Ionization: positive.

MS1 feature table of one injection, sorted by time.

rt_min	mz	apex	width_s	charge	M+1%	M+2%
16.78	111.013	1.9e1	6	-	-	-
16.79	581.564	6.7e1	7	-	-	-
16.79	522.486	5.8e1	13	-	-	-
16.79	647.611	5.1e1	9	-	-	-
16.79	572.500	4.4e1	4	-	-	-
16.79	561.501	4.1e1	4	-	-	-
16.79	586.516	3.6e1	7	-	-	-
16.79	466.405	1.9e1	3	-	-	-
16.79	495.453	1.8e1	4	-	-	-
16.79	660.621	7.3e1	5	-	-	-
16.79	607.577	7.2e1	14	-	-	-
16.79	536.503	6.8e1	7	-	-	-
16.79	633.586	5.5e1	6	-	-	-
16.79	732.714	3.4e1	12	-	-	-
16.79	483.460	1.6e1	8	-	-	-
16.79	617.425	1.2e1	7	-	-	-
16.80	577.534	6.1e1	13	-	-	-
16.80	406.322	6.0e1	14	-	-	-
16.80	659.605	4.6e1	20	-	-	-
16.80	569.577	3.7e1	5	-	-	-
16.80	518.460	2.9e1	7	-	-	-
16.80	480.434	2.7e1	2	-	-	-
16.80	530.837	1.8e1	4	-	-	-
16.80	750.751	1.7e1	4	-	-	-
16.80	438.379	1.5e1	4	-	-	-
16.81	631.574	4.4e1	6	-	-	-
16.81	679.674	4.1e1	9	-	-	-
16.81	768.706	1.9e1	3	-	-	-
16.81	557.587	1.7e1	4	-	-	-
16.81	497.478	1.5e1	4	-	-	-
16.82	574.517	6.1e1	9	-	-	-
16.82	510.488	5.1e1	11	-	-	-
16.82	520.482	4.4e1	3	-	-	-
16.82	555.556	4.3e1	9	-	-	-
16.82	700.659	3.7e1	4	-	-	-
16.82	556.560	3.3e1	7	-	-	-
16.82	695.621	2.5e1	6	-	-	-
16.82	243.934	2.3e1	3	-	-	-
16.83	609.589	6.6e1	11	-	-	-
16.83	619.575	6.0e1	4	-	-	-
16.83	635.615	5.8e1	11	-	-	-
16.83	391.283	4.3e1	5	-	-	-
16.83	643.578	3.8e1	4	-	-	-
16.83	521.479	3.3e1	5	-	-	-
16.83	703.675	2.8e1	4	-	-	-
16.83	530.452	2.3e1	4	-	-	-
16.83	385.282	2.1e1	11	-	-	-
16.83	530.837	1.8e1	4	-	-	-
16.83	499.388	1.4e1	5	-	-	-
16.83	107.963	1.4e1	6	-	-	-
16.84	562.512	6.9e1	6	-	-	-
16.84	674.639	5.9e1	3	-	-	-
16.84	591.545	5.8e1	7	-	-	-
16.84	706.690	3.6e1	7	-	-	-
16.84	716.687	3.5e1	11	-	-	-
16.84	528.533	3.3e1	4	-	-	-
16.84	685.628	3.3e1	6	-	-	-
16.84	484.477	2.6e1	22	-	-	-
16.85	524.501	6.9e1	13	-	-	-
16.85	526.520	5.9e1	22	-	-	-
16.85	623.606	5.9e1	10	-	-	-
16.85	652.641	5.8e1	4	-	-	-
16.85	692.676	5.2e1	7	-	-	-
16.85	745.674	1.7e1	4	-	-	-
16.85	520.472	4.4e1	3	-	-	-
16.85	712.632	3.0e1	4	-	-	-
16.85	667.684	2.7e1	4	-	-	-
16.85	691.682	2.5e1	6	-	-	-
16.85	666.810	1.4e1	6	-	-	-
16.86	688.651	5.4e1	7	-	-	-
16.86	684.624	4.3e1	6	-	-	-
16.86	724.655	2.9e1	4	-	-	-
16.86	492.443	2.2e1	7	-	-	-
16.86	488.403	2.1e1	5	-	-	-
16.86	610.186	1.9e1	3	-	-	-
16.86	107.968	1.8e1	8	-	-	-
16.86	136.022	1.3e1	4	-	-	-
16.87	662.632	7.4e1	14	-	-	-
16.87	553.536	5.0e1	20	-	-	-
16.87	496.466	4.6e1	9	-	-	-
16.87	583.582	4.2e1	5	-	-	-
16.87	673.612	3.9e1	8	-	-	-
16.87	698.641	3.3e1	4	-	-	-
16.87	685.435	3.0e1	8	-	-	-
16.87	728.696	2.9e1	5	-	-	-
16.87	612.517	2.8e1	4	-	-	-
16.87	102.126	1.5e1	11	-	-	-
16.88	581.564	6.2e1	6	-	-	-
16.88	595.584	6.0e1	4	-	-	-
16.88	615.538	4.8e1	14	-	-	-
16.88	643.564	4.8e1	4	-	-	-
16.88	627.544	3.7e1	4	-	-	-
16.88	597.594	3.6e1	5	-	-	-
16.88	532.458	3.6e1	4	-	-	-
16.88	667.567	2.3e1	7	-	-	-
16.88	531.362	2.1e1	3	-	-	-
16.88	452.409	1.7e1	4	-	-	-
16.88	397.322	1.4e1	4	-	-	-
16.88	112.110	1.1e1	4	-	-	-
16.89	535.493	3.8e1	5	-	-	-
16.89	143.067	2.8e1	4	-	-	-
16.89	427.294	1.8e1	5	-	-	-
16.90	663.626	5.2e1	5	-	-	-
16.90	704.672	4.4e1	6	-	-	-
16.90	537.506	4.0e1	7	-	-	-
16.90	702.860	2.7e1	4	-	-	-
16.90	498.490	3.6e1	5	-	-	-
16.90	720.698	3.1e1	5	-	-	-
16.90	545.458	3.0e1	6	-	-	-
16.90	541.529	2.8e1	5	-	-	-
16.90	519.448	2.3e1	3	-	-	-
16.90	468.443	1.8e1	5	-	-	-
16.90	557.562	1.5e1	4	-	-	-
16.91	686.641	5.1e1	4	-	-	-
16.91	552.159	2.6e1	6	-	-	-
16.91	493.427	2.3e1	4	-	-	-
16.91	326.874	1.8e1	8	-	-	-
16.91	436.342	1.6e1	5	-	-	-
16.92	650.647	7.1e1	6	-	-	-
16.92	609.598	7.0e1	6	-	-	-
16.92	617.565	5.5e1	7	-	-	-
16.92	614.547	5.2e1	10	-	-	-
16.92	575.505	4.9e1	5	-	-	-
16.92	496.472	4.6e1	3	-	-	-
16.92	521.467	3.0e1	8	-	-	-
16.92	466.425	2.1e1	4	-	-	-
16.93	649.626	5.5e1	9	-	-	-
16.93	656.591	5.0e1	2	-	-	-
16.93	613.539	4.4e1	6	-	-	-
16.93	535.484	3.9e1	8	-	-	-
16.93	549.505	3.9e1	6	-	-	-
16.93	551.168	3.3e1	5	-	-	-
16.93	654.563	2.8e1	7	-	-	-
16.93	504.439	2.0e1	4	-	-	-
16.93	429.311	1.2e1	3	-	-	-
16.94	702.655	4.7e1	4	-	-	-
16.94	938.732	1.8e1	5	-	-	-
16.95	546.477	4.8e1	5	-	-	-
16.95	512.506	4.4e1	15	-	-	-
16.95	520.476	4.2e1	4	-	-	-
16.95	598.604	4.1e1	3	-	-	-
16.95	697.621	2.8e1	5	-	-	-
16.95	877.818	1.4e1	5	-	-	-
16.96	662.639	7.6e1	4	-	-	-
16.96	536.500	7.2e1	5	-	-	-
16.96	647.599	5.4e1	4	-	-	-
16.96	546.488	4.8e1	5	-	-	-
16.96	625.630	3.9e1	7	-	-	-
16.96	761.671	1.9e1	4	-	-	-
16.96	477.400	1.3e1	5	-	-	-
16.96	635.608	6.8e1	7	-	-	-
16.96	518.457	2.9e1	7	-	-	-
16.96	585.503	2.7e1	5	-	-	-
16.96	741.692	2.4e1	7	-	-	-
16.96	719.685	2.3e1	3	-	-	-
16.96	760.680	1.7e1	4	-	-	-
16.97	586.518	5.1e1	6	-	-	-
16.97	670.598	4.9e1	4	-	-	-
16.97	527.521	2.8e1	5	-	-	-
16.97	500.505	2.2e1	5	-	-	-
16.97	722.585	1.3e1	4	-	-	-
16.98	658.603	7.4e1	14	-	-	-
16.98	577.539	5.7e1	5	-	-	-
16.98	532.473	3.6e1	6	-	-	-
16.98	542.546	3.5e1	4	-	-	-
16.98	469.912	2.9e1	4	-	-	-
16.98	528.538	2.8e1	4	-	-	-
16.98	504.435	2.6e1	5	-	-	-
16.98	530.830	2.4e1	6	-	-	-
16.98	746.727	2.2e1	4	-	-	-
16.98	541.419	1.5e1	4	-	-	-
16.98	909.745	1.5e1	6	-	-	-
16.99	678.665	6.6e1	15	-	-	-
16.99	666.673	6.4e1	9	-	-	-
16.99	659.597	4.6e1	4	-	-	-
16.99	673.612	3.8e1	4	-	-	-
16.99	742.700	2.3e1	6	-	-	-
16.99	733.705	2.0e1	5	-	-	-
17.00	642.580	5.6e1	13	-	-	-
17.00	627.556	3.7e1	3	-	-	-
17.00	537.900	2.6e1	7	-	-	-
17.00	637.803	1.2e1	4	-	-	-
17.01	614.561	5.0e1	4	-	-	-
17.01	702.845	4.4e1	5	-	-	-
17.01	513.510	2.6e1	4	-	-	-
17.01	360.316	7.1e1	4	-	-	-
17.01	266.168	6.2e1	4	-	-	-
17.01	553.529	4.8e1	12	-	-	-
17.01	575.520	4.3e1	4	-	-	-
17.01	679.668	3.6e1	4	-	-	-
17.01	605.887	2.2e1	3	-	-	-
17.02	406.322	7.1e1	7	-	-	-
17.02	665.653	5.1e1	4	-	-	-
17.02	617.550	4.6e1	3	-	-	-
17.03	115.084	6.9e1	42	-	-	-
17.03	697.633	5.0e1	4	-	-	-
17.03	541.548	3.0e1	5	-	-	-
17.03	701.655	2.8e1	6	-	-	-
17.03	443.341	2.7e1	4	-	-	-
17.03	399.303	2.6e1	4	-	-	-
17.03	735.748	2.3e1	7	-	-	-
17.03	464.409	2.3e1	3	-	-	-
17.03	421.330	2.1e1	4	-	-	-
17.04	635.611	7.4e1	6	-	-	-
17.04	312.320	7.2e1	4	-	-	-
17.04	641.564	3.5e1	5	-	-	-
17.04	485.357	2.6e1	5	-	-	-
17.04	355.269	2.6e1	3	-	-	-
17.04	569.454	2.1e1	4	-	-	-
17.04	182.185	1.7e1	4	-	-	-
17.04	729.695	1.7e1	4	-	-	-
17.05	520.484	3.9e1	3	-	-	-
17.05	438.398	2.0e1	4	-	-	-
17.06	587.509	5.6e1	8	-	-	-
17.06	566.874	5.1e1	13	-	-	-
17.06	569.564	4.7e1	13	-	-	-
17.06	494.461	4.2e1	9	-	-	-
17.06	573.490	3.6e1	4	-	-	-
17.07	577.536	6.5e1	6	-	-	-
17.07	534.488	5.7e1	18	-	-	-
17.07	706.691	5.1e1	4	-	-	-
17.07	572.510	4.0e1	7	-	-	-
17.07	521.472	3.3e1	4	-	-	-
17.07	712.658	3.2e1	4	-	-	-
17.07	509.474	3.1e1	4	-	-	-
17.07	633.592	7.0e1	5	-	-	-
17.07	512.504	6.9e1	8	-	-	-
17.07	510.491	6.9e1	16	-	-	-
17.07	643.563	4.6e1	4	-	-	-
17.07	708.712	3.5e1	6	-	-	-
17.07	505.438	2.6e1	7	-	-	-
17.07	543.434	2.3e1	6	-	-	-
17.07	974.797	2.1e1	5	-	-	-
17.07	471.328	1.7e1	5	-	-	-
17.08	617.561	7.4e1	6	-	-	-
17.08	684.626	6.2e1	3	-	-	-
17.08	551.518	6.1e1	5	-	-	-
17.08	575.509	5.7e1	7	-	-	-
17.08	628.553	5.5e1	4	-	-	-
17.08	716.691	5.2e1	6	-	-	-
17.08	566.884	5.0e1	3	-	-	-
17.08	547.488	4.1e1	5	-	-	-
17.08	523.496	3.2e1	3	-	-	-
17.08	530.825	2.6e1	7	-	-	-
17.08	722.637	2.4e1	5	-	-	-
17.08	543.564	1.8e1	6	-	-	-
17.09	744.705	3.7e1	3	-	-	-
17.09	501.372	2.0e1	4	-	-	-
17.09	870.749	1.9e1	5	-	-	-
17.09	486.489	1.9e1	10	-	-	-
17.09	503.424	1.9e1	7	-	-	-
17.10	567.552	7.4e1	28	-	-	-
17.10	579.560	6.6e1	5	-	-	-
17.10	563.515	6.1e1	27	-	-	-
17.10	573.503	5.1e1	7	-	-	-
17.10	587.521	4.9e1	4	-	-	-
17.10	586.522	4.8e1	7	-	-	-
17.10	549.501	4.7e1	5	-	-	-
17.10	146.978	3.5e1	12	-	-	-
17.10	492.445	3.1e1	4	-	-	-
17.10	401.926	3.0e1	10	-	-	-
17.10	411.332	2.9e1	7	-	-	-
17.10	517.428	2.6e1	4	-	-	-
17.10	102.126	1.4e1	4	-	-	-
17.11	265.959	7.3e1	4	-	-	-
17.11	656.583	7.2e1	6	-	-	-
17.11	586.516	5.8e1	13	-	-	-
17.11	546.488	5.5e1	14	-	-	-
17.11	561.494	5.3e1	10	-	-	-
17.11	572.498	5.3e1	5	-	-	-
17.11	535.486	4.5e1	10	-	-	-
17.11	683.601	4.3e1	6	-	-	-
17.11	766.700	2.8e1	7	-	-	-
17.11	438.382	1.7e1	5	-	-	-
17.12	614.545	7.5e1	11	-	-	-
17.12	522.493	7.3e1	12	-	-	-
17.12	666.668	7.2e1	3	-	-	-
17.12	496.470	5.2e1	12	-	-	-
17.12	523.488	4.7e1	4	-	-	-
17.12	146.979	4.4e1	17	-	-	-
17.12	687.643	4.4e1	9	-	-	-
17.12	705.685	4.3e1	3	-	-	-
17.12	527.528	2.5e1	7	-	-	-
17.12	456.447	2.1e1	5	-	-	-
17.12	136.019	1.4e1	8	-	-	-
17.12	694.678	5.6e1	5	-	-	-
17.12	689.644	5.2e1	4	-	-	-
17.12	615.540	5.1e1	5	-	-	-
17.12	393.296	4.2e1	8	-	-	-
17.12	545.464	3.0e1	6	-	-	-
17.12	103.952	2.6e1	9	-	-	-
17.12	725.665	2.4e1	5	-	-	-
17.12	470.454	2.2e1	6	-	-	-
17.13	656.596	7.4e1	22	-	-	-
17.13	362.924	7.0e1	12	-	-	-
17.13	553.539	6.4e1	11	-	-	-
17.13	634.852	6.2e1	6	-	-	-
17.13	665.661	6.1e1	6	-	-	-
17.13	643.573	6.1e1	9	-	-	-
17.13	651.643	5.7e1	5	-	-	-
17.13	657.587	5.3e1	33	-	-	-
17.13	555.560	5.3e1	3	-	-	-
17.13	570.581	5.0e1	12	-	-	-
17.13	585.491	3.4e1	6	-	-	-
17.13	746.740	3.3e1	7	-	-	-
17.13	511.481	2.8e1	3	-	-	-
17.13	519.460	2.7e1	3	-	-	-
17.13	391.278	2.1e1	3	-	-	-
17.14	548.495	7.6e1	13	-	-	-
17.14	631.575	7.1e1	13	-	-	-
17.14	539.523	6.3e1	4	-	-	-
17.14	597.595	5.7e1	9	-	-	-
17.14	525.499	5.3e1	8	-	-	-
17.14	613.533	4.3e1	4	-	-	-
17.14	740.687	3.6e1	10	-	-	-
17.14	447.889	3.1e1	6	-	-	-
17.14	441.287	3.1e1	4	-	-	-
17.14	809.843	2.6e1	4	-	-	-
17.14	733.707	2.5e1	3	-	-	-
17.15	628.564	7.4e1	8	-	-	-
17.15	603.547	6.7e1	17	-	-	-
17.15	482.457	3.7e1	6	-	-	-
17.15	715.660	3.3e1	7	-	-	-
17.15	480.437	2.4e1	6	-	-	-
17.16	642.577	7.3e1	8	-	-	-
17.16	589.527	6.7e1	4	-	-	-
17.16	734.754	6.2e1	13	-	-	-
17.16	629.558	6.0e1	6	-	-	-
17.16	627.551	5.1e1	10	-	-	-
17.16	705.715	4.6e1	3	-	-	-
17.16	685.625	4.5e1	3	-	-	-
17.16	399.308	4.2e1	5	-	-	-
17.16	530.453	2.7e1	13	-	-	-
17.16	504.443	2.7e1	6	-	-	-
17.17	600.530	7.3e1	11	-	-	-
17.17	601.524	5.7e1	23	-	-	-
17.17	508.469	5.7e1	19	-	-	-
17.17	518.458	3.8e1	14	-	-	-
17.17	545.456	3.0e1	3	-	-	-
17.17	464.416	2.0e1	8	-	-	-
17.17	565.535	7.1e1	7	-	-	-
17.17	570.568	6.8e1	17	-	-	-
17.17	655.580	5.1e1	12	-	-	-
17.17	641.548	4.7e1	6	-	-	-
17.17	699.629	4.2e1	8	-	-	-
17.17	511.502	3.3e1	3	-	-	-
17.17	738.665	2.5e1	3	-	-	-
17.18	265.956	7.3e1	19	-	-	-
17.18	663.642	6.7e1	11	-	-	-
17.18	551.522	6.3e1	9	-	-	-
17.18	675.639	5.9e1	9	-	-	-
17.18	708.705	5.2e1	5	-	-	-
17.18	742.690	3.6e1	7	-	-	-
17.18	605.882	2.4e1	8	-	-	-
17.18	143.067	2.1e1	14	-	-	-
17.18	186.147	2.0e1	6	-	-	-
17.19	585.495	4.4e1	3	-	-	-
17.19	722.713	3.6e1	3	-	-	-
17.20	700.656	6.0e1	7	-	-	-
17.20	583.582	5.6e1	4	-	-	-
17.20	537.501	5.4e1	8	-	-	-
17.20	716.678	5.3e1	13	-	-	-
17.20	730.696	4.4e1	4	-	-	-
17.20	741.860	2.8e1	5	-	-	-
17.21	611.615	6.6e1	8	-	-	-
17.21	577.534	6.4e1	4	-	-	-
17.21	677.661	6.1e1	5	-	-	-
17.21	625.637	4.9e1	7	-	-	-
17.21	443.323	4.2e1	15	-	-	-
17.21	838.824	3.9e1	7	-	-	-
17.22	686.641	7.4e1	15	-	-	-
17.22	647.616	7.3e1	5	-	-	-
17.22	615.549	6.3e1	6	-	-	-
17.22	549.498	5.9e1	15	-	-	-
17.22	512.508	5.7e1	27	-	-	-
17.22	399.314	5.7e1	5	-	-	-
17.22	533.466	3.6e1	4	-	-	-
17.22	103.953	2.6e1	10	-	-	-
17.22	472.472	1.7e1	6	-	-	-
17.23	556.559	5.6e1	20	-	-	-
17.23	406.323	5.0e1	9	-	-	-
17.23	498.488	4.7e1	16	-	-	-
17.23	523.493	4.1e1	5	-	-	-
17.23	802.769	3.9e1	6	-	-	-
17.23	598.498	3.3e1	5	-	-	-
17.23	726.668	3.0e1	4	-	-	-
17.23	906.818	2.9e1	6	-	-	-
17.23	486.494	2.5e1	5	-	-	-
17.23	543.436	1.8e1	4	-	-	-
17.23	645.583	6.8e1	6	-	-	-
17.23	575.501	6.6e1	5	-	-	-
17.23	631.572	6.2e1	2	-	-	-
17.23	572.507	5.3e1	10	-	-	-
17.23	712.651	4.9e1	7	-	-	-
17.23	768.699	2.0e1	5	-	-	-
17.23	583.464	1.9e1	6	-	-	-
17.24	656.583	6.0e1	5	-	-	-
17.24	520.477	5.3e1	9	-	-	-
17.24	1084.755	3.6e1	7	-	-	-
17.24	627.527	3.1e1	3	-	-	-
